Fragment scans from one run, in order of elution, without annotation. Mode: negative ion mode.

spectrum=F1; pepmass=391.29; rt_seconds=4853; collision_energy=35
# Mass | Abundance
322.98 | 40
327.37 | 107
337.22 | 119
345.32 | 999
347.24 | 45
355.08 | 41
373.19 | 192
375.28 | 117
END

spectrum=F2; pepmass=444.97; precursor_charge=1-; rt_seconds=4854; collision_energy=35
# Mass | Abundance
381.06 | 999
END

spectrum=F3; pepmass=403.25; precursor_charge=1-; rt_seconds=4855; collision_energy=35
# Mass | Abundance
339.34 | 942
341.53 | 52
357.08 | 999
369.62 | 55
385.26 | 386
386.24 | 88
387.41 | 140
END

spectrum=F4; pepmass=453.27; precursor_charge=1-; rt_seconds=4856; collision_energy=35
# Mass | Abundance
407.37 | 999
435.09 | 60
END

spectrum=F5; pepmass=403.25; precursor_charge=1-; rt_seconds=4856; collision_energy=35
# Mass | Abundance
341.30 | 310
359.23 | 999
360.93 | 47
386.80 | 94
387.45 | 308
END

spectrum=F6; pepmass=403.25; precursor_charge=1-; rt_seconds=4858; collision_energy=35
# Mass | Abundance
317.15 | 41
321.11 | 44
339.31 | 822
357.20 | 999
359.23 | 86
367.14 | 90
385.32 | 249
387.48 | 80
END

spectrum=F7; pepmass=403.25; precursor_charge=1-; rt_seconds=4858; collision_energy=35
# Mass | Abundance
329.47 | 68
341.31 | 337
359.22 | 999
360.81 | 58
386.86 | 45
387.49 | 416
END

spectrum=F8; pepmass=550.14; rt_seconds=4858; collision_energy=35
# Mass | Abundance
201.78 | 289
219.92 | 631
393.07 | 64
454.29 | 999
482.96 | 77
506.25 | 109
514.16 | 594
532.92 | 113
END

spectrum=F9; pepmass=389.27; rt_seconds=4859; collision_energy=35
# Mass | Abundance
205.17 | 46
343.24 | 84
371.28 | 999
372.44 | 122
373.43 | 65
END

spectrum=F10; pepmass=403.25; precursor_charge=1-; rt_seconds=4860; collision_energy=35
# Mass | Abundance
260.92 | 51
339.34 | 643
353.13 | 50
357.18 | 999
359.09 | 80
385.30 | 319
387.40 | 75
END

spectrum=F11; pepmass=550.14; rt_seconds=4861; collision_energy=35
# Mass | Abundance
201.83 | 302
219.81 | 614
454.27 | 999
468.71 | 43
473.73 | 62
505.61 | 45
514.13 | 324
515.20 | 84
532.58 | 252
END

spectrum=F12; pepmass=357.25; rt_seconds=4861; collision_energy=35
# Mass | Abundance
243.06 | 49
257.25 | 50
271.29 | 50
285.31 | 42
297.35 | 61
299.24 | 49
323.34 | 201
339.29 | 999
341.39 | 117
END

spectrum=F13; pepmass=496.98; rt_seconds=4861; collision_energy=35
# Mass | Abundance
144.94 | 233
195.06 | 741
331.56 | 120
367.32 | 123
382.40 | 97
390.56 | 144
406.65 | 79
419.53 | 111
425.57 | 77
428.31 | 173
431.81 | 181
434.48 | 123
435.42 | 136
444.10 | 138
450.40 | 77
451.26 | 274
452.12 | 267
453.07 | 196
454.09 | 104
456.21 | 82
458.26 | 999
459.33 | 95
460.18 | 269
461.35 | 157
463.69 | 79
479.08 | 799
480.58 | 106
496.83 | 91
END

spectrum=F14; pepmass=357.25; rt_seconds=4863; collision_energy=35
# Mass | Abundance
243.23 | 58
257.18 | 50
271.09 | 42
285.24 | 99
297.41 | 59
299.29 | 49
315.44 | 41
323.42 | 114
339.27 | 999
341.33 | 116
END

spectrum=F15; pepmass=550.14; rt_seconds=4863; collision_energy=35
# Mass | Abundance
201.88 | 137
219.89 | 698
450.24 | 63
454.30 | 999
503.97 | 40
514.10 | 149
535.44 | 66
END

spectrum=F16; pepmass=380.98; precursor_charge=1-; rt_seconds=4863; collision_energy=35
# Mass | Abundance
118.89 | 646
120.04 | 80
126.89 | 66
169.03 | 213
231.36 | 121
232.16 | 205
271.98 | 172
278.84 | 192
288.39 | 66
293.08 | 125
295.14 | 200
311.38 | 113
313.52 | 828
319.30 | 168
321.22 | 326
321.84 | 136
335.43 | 457
336.57 | 283
337.74 | 778
338.42 | 449
342.09 | 497
350.73 | 94
351.53 | 143
354.23 | 282
363.21 | 999
364.13 | 598
365.05 | 238
381.10 | 290
END

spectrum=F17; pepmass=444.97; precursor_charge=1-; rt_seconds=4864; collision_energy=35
# Mass | Abundance
381.05 | 330
382.04 | 999
END

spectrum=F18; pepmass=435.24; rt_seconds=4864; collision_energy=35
# Mass | Abundance
169.13 | 106
190.95 | 47
255.08 | 74
259.45 | 181
260.94 | 40
291.24 | 60
305.42 | 55
311.08 | 104
339.41 | 104
343.26 | 81
349.60 | 53
351.38 | 42
357.47 | 81
364.22 | 74
366.23 | 69
373.20 | 112
375.22 | 83
376.12 | 115
383.87 | 74
388.64 | 46
389.32 | 130
391.78 | 414
392.92 | 108
399.40 | 482
416.86 | 999
417.73 | 87
435.12 | 66
END

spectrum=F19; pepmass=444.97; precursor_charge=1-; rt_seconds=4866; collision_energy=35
# Mass | Abundance
381.11 | 319
382.15 | 999
END

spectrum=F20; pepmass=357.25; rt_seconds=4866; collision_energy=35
# Mass | Abundance
257.22 | 44
285.35 | 54
297.34 | 46
311.10 | 43
315.22 | 60
323.26 | 128
339.26 | 999
341.38 | 122
END

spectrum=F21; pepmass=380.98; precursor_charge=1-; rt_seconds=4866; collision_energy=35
# Mass | Abundance
119.02 | 279
119.79 | 163
153.38 | 131
168.94 | 331
170.05 | 261
226.23 | 122
231.01 | 283
232.09 | 220
232.98 | 130
243.27 | 57
305.52 | 45
314.09 | 142
319.36 | 197
320.40 | 117
321.10 | 193
323.44 | 209
332.24 | 163
333.51 | 186
335.51 | 442
337.46 | 588
338.29 | 86
339.16 | 167
345.15 | 323
346.40 | 445
363.35 | 963
364.18 | 999
366.19 | 57
END

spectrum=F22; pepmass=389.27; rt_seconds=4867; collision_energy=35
# Mass | Abundance
325.23 | 45
343.16 | 105
371.34 | 999
372.42 | 130
373.38 | 117
END

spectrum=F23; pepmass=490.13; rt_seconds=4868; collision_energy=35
# Mass | Abundance
443.65 | 58
454.21 | 999
471.40 | 50
END

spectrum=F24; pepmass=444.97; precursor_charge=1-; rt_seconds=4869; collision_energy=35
# Mass | Abundance
381.08 | 825
382.11 | 999
399.45 | 40
END

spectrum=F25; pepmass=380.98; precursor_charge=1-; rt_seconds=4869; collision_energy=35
# Mass | Abundance
119.02 | 220
120.05 | 141
125.80 | 59
169.07 | 200
221.31 | 110
223.20 | 79
231.06 | 100
231.94 | 141
258.31 | 66
275.12 | 61
280.22 | 55
285.26 | 85
294.30 | 134
305.44 | 111
313.52 | 399
314.16 | 89
321.43 | 85
332.22 | 214
335.89 | 268
337.17 | 292
338.44 | 107
346.05 | 102
352.36 | 165
353.05 | 64
361.55 | 109
363.45 | 990
364.22 | 999
377.33 | 55
END

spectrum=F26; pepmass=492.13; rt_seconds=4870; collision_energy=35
# Mass | Abundance
445.45 | 75
446.29 | 89
454.24 | 490
455.45 | 342
456.36 | 999
474.01 | 116
END

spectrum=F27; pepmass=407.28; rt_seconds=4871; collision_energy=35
# Mass | Abundance
310.89 | 54
329.33 | 46
343.30 | 141
361.14 | 46
389.36 | 999
END

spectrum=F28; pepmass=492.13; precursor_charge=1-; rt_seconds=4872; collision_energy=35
# Mass | Abundance
445.39 | 135
454.22 | 477
455.28 | 270
456.32 | 999
473.87 | 87
END

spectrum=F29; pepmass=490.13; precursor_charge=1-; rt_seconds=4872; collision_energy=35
# Mass | Abundance
454.28 | 999
472.41 | 41
END

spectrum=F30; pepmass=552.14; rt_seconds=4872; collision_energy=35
# Mass | Abundance
203.86 | 137
219.73 | 45
221.84 | 356
454.36 | 80
455.33 | 46
456.36 | 999
506.41 | 146
514.29 | 203
516.23 | 168
533.58 | 134
534.58 | 67
535.88 | 43
542.97 | 70
END

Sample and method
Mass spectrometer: LTQ-FT (Thermo Fisher Scientific)
Sample: blank or medium control
Project: LC-MS analysis of parsley
Repository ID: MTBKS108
